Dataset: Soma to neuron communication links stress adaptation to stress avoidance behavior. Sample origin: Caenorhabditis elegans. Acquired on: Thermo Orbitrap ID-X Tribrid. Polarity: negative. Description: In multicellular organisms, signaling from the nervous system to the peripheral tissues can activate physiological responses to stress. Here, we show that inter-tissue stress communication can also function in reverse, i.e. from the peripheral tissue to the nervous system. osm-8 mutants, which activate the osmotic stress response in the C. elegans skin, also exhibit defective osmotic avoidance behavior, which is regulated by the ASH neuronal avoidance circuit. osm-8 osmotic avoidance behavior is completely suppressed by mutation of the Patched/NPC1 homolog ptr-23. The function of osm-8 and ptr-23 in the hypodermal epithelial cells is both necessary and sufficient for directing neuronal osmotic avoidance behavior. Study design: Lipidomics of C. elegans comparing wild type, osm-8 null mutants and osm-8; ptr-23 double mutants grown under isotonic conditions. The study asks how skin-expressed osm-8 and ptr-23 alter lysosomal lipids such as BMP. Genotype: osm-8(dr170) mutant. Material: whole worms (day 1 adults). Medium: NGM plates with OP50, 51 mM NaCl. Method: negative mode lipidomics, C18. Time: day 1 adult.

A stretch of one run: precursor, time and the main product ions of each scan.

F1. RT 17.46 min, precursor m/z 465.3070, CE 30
(59.0138, 100)
(61.9886, 11)
(133.1362, 11)
(405.2878, 39)

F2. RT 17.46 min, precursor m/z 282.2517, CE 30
(59.0140, 7)
(65.9958, 7)
(179.1092, 7)
(201.0255, 14)
(282.2520, 100)

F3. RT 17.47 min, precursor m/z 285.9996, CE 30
(59.0138, 100)
(77.8788, 18)
(223.2068, 23)

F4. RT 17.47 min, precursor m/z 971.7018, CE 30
(141.0168, 100)
(284.1304, 8)
(382.9559, 8)
(691.6218, 8)
(815.6625, 35)

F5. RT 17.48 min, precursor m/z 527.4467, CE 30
(59.0141, 3)
(121.0297, 4)
(337.7772, 3)
(477.9360, 3)
(527.4477, 100)

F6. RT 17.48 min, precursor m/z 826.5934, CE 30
(132.1206, 4)
(135.8256, 4)
(210.9884, 4)
(281.2483, 100)
(282.2520, 5)
(295.2652, 32)
(316.1833, 4)
(480.3487, 9)
(631.5757, 4)
(744.5899, 41)

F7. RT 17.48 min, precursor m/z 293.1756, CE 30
(99.9238, 36)
(193.1606, 100)
(249.1860, 64)
(293.1779, 88)

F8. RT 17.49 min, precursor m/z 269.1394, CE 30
(121.8514, 100)

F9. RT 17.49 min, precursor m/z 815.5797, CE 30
(168.0432, 100)
(223.8052, 8)
(271.7032, 8)
(281.2491, 16)

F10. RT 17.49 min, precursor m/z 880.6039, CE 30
(132.0475, 5)
(163.1243, 5)
(279.2328, 100)
(280.2354, 6)
(339.3260, 28)
(452.4110, 12)
(455.1750, 6)
(798.6010, 29)
(844.6829, 7)

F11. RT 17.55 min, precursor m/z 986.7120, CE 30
(234.8026, 59)
(399.0583, 57)
(452.4081, 100)

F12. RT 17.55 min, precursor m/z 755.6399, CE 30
(254.3473, 82)
(295.2618, 91)
(413.7850, 100)
(672.5440, 85)

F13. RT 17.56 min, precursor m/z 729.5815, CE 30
(136.0332, 7)
(229.1435, 8)
(255.2330, 14)
(256.2374, 8)
(257.2402, 9)
(269.2490, 100)
(280.2811, 7)
(281.2485, 88)
(282.2509, 8)
(283.2661, 12)
(284.2690, 12)
(550.4453, 8)
(570.2374, 7)
(636.7119, 7)

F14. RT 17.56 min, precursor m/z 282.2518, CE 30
(56.6940, 6)
(71.5399, 7)
(85.5673, 6)
(107.6077, 6)
(125.7593, 6)
(128.6512, 6)
(135.0827, 6)
(201.0264, 7)
(282.2522, 100)

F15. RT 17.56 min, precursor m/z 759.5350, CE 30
(79.8712, 5)
(106.8732, 6)
(121.0301, 25)
(295.2649, 11)
(296.2664, 7)
(398.9573, 6)
(412.1764, 6)
(637.5964, 11)
(702.4671, 23)
(732.2784, 6)
(759.5280, 100)

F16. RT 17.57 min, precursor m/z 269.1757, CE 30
(114.8888, 49)
(269.1775, 100)

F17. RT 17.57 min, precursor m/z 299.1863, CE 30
(59.0138, 68)
(87.9071, 16)
(217.0026, 100)
(262.8984, 16)

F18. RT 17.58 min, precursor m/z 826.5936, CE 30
(281.2490, 2)
(283.2651, 1)
(295.2642, 100)
(296.2673, 6)
(448.3220, 4)
(466.3307, 8)
(467.3329, 1)
(744.5922, 31)
(745.5939, 4)

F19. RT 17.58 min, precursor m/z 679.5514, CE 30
(158.9762, 100)
(175.0060, 64)
(529.4761, 82)
(617.0217, 79)

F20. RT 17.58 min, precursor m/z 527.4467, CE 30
(59.0139, 8)
(61.9884, 8)
(72.8756, 4)
(73.0876, 4)
(83.0251, 4)
(318.1439, 4)
(527.4472, 100)

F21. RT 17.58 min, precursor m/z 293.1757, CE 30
(59.0136, 30)
(192.1172, 25)
(193.1604, 100)
(236.1047, 29)
(249.1854, 44)
(293.1785, 51)

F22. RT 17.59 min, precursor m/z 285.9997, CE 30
(54.9802, 16)
(59.0138, 100)
(75.9973, 18)
(146.1747, 16)
(261.1432, 15)

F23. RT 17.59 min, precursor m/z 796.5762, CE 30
(100.9334, 100)
(125.8122, 8)
(158.9756, 81)
(282.6778, 9)
(519.2129, 9)

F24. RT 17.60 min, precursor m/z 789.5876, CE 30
(121.0292, 100)
(140.0117, 33)
(363.1303, 23)

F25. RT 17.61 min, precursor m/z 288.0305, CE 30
(59.0138, 100)
(60.0174, 1)
(133.0475, 1)
(185.9628, 5)
(185.9979, 1)
(203.9729, 10)
(227.9731, 15)
(228.9814, 6)

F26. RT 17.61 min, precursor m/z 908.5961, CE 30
(139.9526, 4)
(295.2639, 100)
(296.2687, 7)
(466.3338, 10)
(744.5911, 65)
(745.5965, 9)

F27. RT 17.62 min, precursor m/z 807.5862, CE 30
(218.1835, 12)
(295.2641, 100)
(377.9770, 13)
(744.5943, 29)

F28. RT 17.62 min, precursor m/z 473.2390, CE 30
(59.0140, 100)
(87.0084, 37)

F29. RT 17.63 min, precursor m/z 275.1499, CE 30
(59.0139, 100)
(91.9612, 32)
(143.0719, 30)
(239.9623, 32)
(275.1517, 85)

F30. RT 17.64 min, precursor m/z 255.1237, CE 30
(173.0441, 100)
(255.1227, 53)

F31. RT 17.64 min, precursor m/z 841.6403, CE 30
(155.0356, 79)
(203.8378, 66)
(286.0934, 67)
(295.2658, 100)
(368.3428, 76)

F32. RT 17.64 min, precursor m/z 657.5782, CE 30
(94.1216, 71)
(215.2370, 76)
(311.4602, 100)

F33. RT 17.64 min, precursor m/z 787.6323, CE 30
(100.9333, 6)
(109.8742, 7)
(124.8402, 5)
(140.0117, 31)
(222.9916, 5)
(242.8054, 6)
(281.2485, 100)
(282.2525, 78)
(283.2604, 5)
(295.2653, 12)
(296.2683, 10)
(325.3114, 31)
(326.3151, 23)
(361.1333, 29)
(361.1912, 5)
(422.8236, 5)
(787.6235, 54)

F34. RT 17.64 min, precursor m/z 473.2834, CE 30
(59.0139, 39)
(107.9084, 10)
(162.9596, 8)
(166.8601, 10)
(248.9006, 8)
(473.2832, 100)

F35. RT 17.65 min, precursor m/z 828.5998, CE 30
(100.9336, 93)
(101.9344, 16)
(158.9762, 74)
(169.0649, 16)
(295.2639, 100)
(392.7400, 18)
(744.5831, 19)

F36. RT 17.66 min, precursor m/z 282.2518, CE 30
(71.9915, 7)
(164.5540, 7)
(201.0265, 8)
(268.6052, 6)
(282.2513, 100)

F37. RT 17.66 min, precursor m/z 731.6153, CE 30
(146.8326, 33)
(185.0607, 32)
(269.2512, 69)
(281.2511, 100)
(282.2526, 95)
(436.1948, 35)
(477.0971, 35)
(671.6228, 43)

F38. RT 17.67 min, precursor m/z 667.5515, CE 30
(100.9338, 9)
(241.2180, 20)
(253.2176, 29)
(270.2448, 18)
(284.2670, 6)
(337.3476, 40)
(365.3477, 7)
(382.3705, 22)
(383.3531, 100)
(384.3589, 7)
(408.3848, 16)
(424.3778, 9)
(426.3953, 71)
(438.3947, 47)
(602.5965, 6)
(608.5931, 12)
(632.6015, 5)
(650.6074, 9)

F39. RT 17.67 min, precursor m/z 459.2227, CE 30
(59.0138, 100)
(84.9483, 40)
(188.0864, 40)
(277.9642, 35)
(459.2291, 50)

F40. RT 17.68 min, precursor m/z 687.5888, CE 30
(94.9869, 74)
(100.9339, 100)
(102.8343, 88)
(115.4140, 88)
(132.3251, 77)
(138.1864, 78)
(157.2805, 84)
(305.5800, 87)
(484.5151, 97)

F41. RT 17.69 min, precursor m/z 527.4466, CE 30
(61.9884, 5)
(94.9681, 4)
(121.0295, 8)
(334.2713, 4)
(527.4477, 100)

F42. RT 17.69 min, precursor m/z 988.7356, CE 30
(257.2278, 15)
(264.7884, 9)
(269.2496, 67)
(301.2177, 100)
(302.2231, 10)
(988.7434, 62)

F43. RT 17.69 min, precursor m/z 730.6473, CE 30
(118.0079, 9)
(121.0300, 26)
(204.0202, 10)
(269.2495, 12)
(281.2491, 100)
(282.2531, 11)
(466.3260, 11)
(670.6287, 53)

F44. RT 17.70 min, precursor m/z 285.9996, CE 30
(52.9935, 15)
(59.0138, 100)

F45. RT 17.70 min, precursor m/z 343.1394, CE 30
(59.0139, 100)
(170.9448, 29)
(299.7469, 28)
(330.1474, 27)

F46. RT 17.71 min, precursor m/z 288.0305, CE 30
(59.0138, 100)
(185.9625, 4)
(203.9731, 11)
(224.2334, 1)
(227.9731, 16)
(228.9803, 4)

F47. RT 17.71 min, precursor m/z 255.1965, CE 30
(173.0458, 12)
(255.1981, 100)

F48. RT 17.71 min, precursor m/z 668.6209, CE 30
(95.0317, 14)
(158.9751, 20)
(304.0983, 16)
(384.3576, 29)
(608.5849, 30)
(609.5922, 100)
(610.2267, 15)

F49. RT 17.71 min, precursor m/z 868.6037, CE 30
(140.0121, 3)
(231.0889, 5)
(280.0725, 3)
(281.2486, 100)
(282.2525, 6)
(325.3116, 31)
(342.2416, 3)
(522.3551, 5)
(597.7169, 3)
(786.5991, 30)
(787.6084, 7)

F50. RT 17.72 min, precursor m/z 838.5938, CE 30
(105.0892, 5)
(198.9526, 6)
(201.0780, 5)
(231.0897, 6)
(277.6913, 6)
(281.2487, 49)
(295.2650, 21)
(309.2797, 100)
(310.2834, 7)
(446.3049, 7)
(547.5018, 5)
(587.6263, 5)
(756.5940, 38)

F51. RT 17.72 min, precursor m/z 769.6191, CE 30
(100.9335, 75)
(101.9345, 100)
(159.9746, 72)
(489.4116, 73)
(494.8766, 58)
(518.6019, 62)

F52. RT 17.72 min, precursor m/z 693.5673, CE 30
(87.0085, 76)
(89.0450, 76)
(428.9132, 83)
(487.9583, 72)
(577.4580, 100)
(688.6822, 81)

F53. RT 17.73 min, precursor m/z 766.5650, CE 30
(97.0660, 5)
(100.9334, 100)
(101.0249, 2)
(101.9339, 3)
(115.9208, 2)
(129.0554, 2)
(141.0180, 2)
(158.9753, 70)
(159.0664, 5)
(159.9759, 2)
(250.1111, 1)
(259.0277, 1)
(663.0187, 1)

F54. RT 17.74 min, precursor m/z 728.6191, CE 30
(91.0039, 1)
(121.0294, 100)
(122.0332, 3)
(281.2486, 8)
(293.8595, 1)
(383.3558, 2)
(668.6198, 9)
(669.6193, 1)

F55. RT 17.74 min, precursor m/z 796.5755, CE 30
(97.0660, 5)
(100.9335, 100)
(101.0245, 4)
(101.9337, 2)
(158.9755, 76)
(159.0669, 7)
(159.9755, 2)
(182.8446, 2)
(285.2194, 2)
(340.7545, 2)
(701.6157, 2)
(709.7195, 2)
(776.9550, 2)

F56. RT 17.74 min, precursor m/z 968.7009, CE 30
(141.0174, 100)
(253.2896, 32)

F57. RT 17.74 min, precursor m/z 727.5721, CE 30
(89.0245, 9)
(100.9342, 4)
(121.0294, 100)
(172.9454, 3)
(255.2348, 4)
(281.2501, 8)
(443.3217, 3)
(668.6231, 9)

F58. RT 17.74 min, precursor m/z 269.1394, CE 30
(214.8543, 100)

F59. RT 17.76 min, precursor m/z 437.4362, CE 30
(61.9884, 1)
(437.4366, 100)

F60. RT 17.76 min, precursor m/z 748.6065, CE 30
(141.0171, 100)
(158.9751, 12)
(319.0320, 9)
(446.4981, 9)
(718.2973, 10)
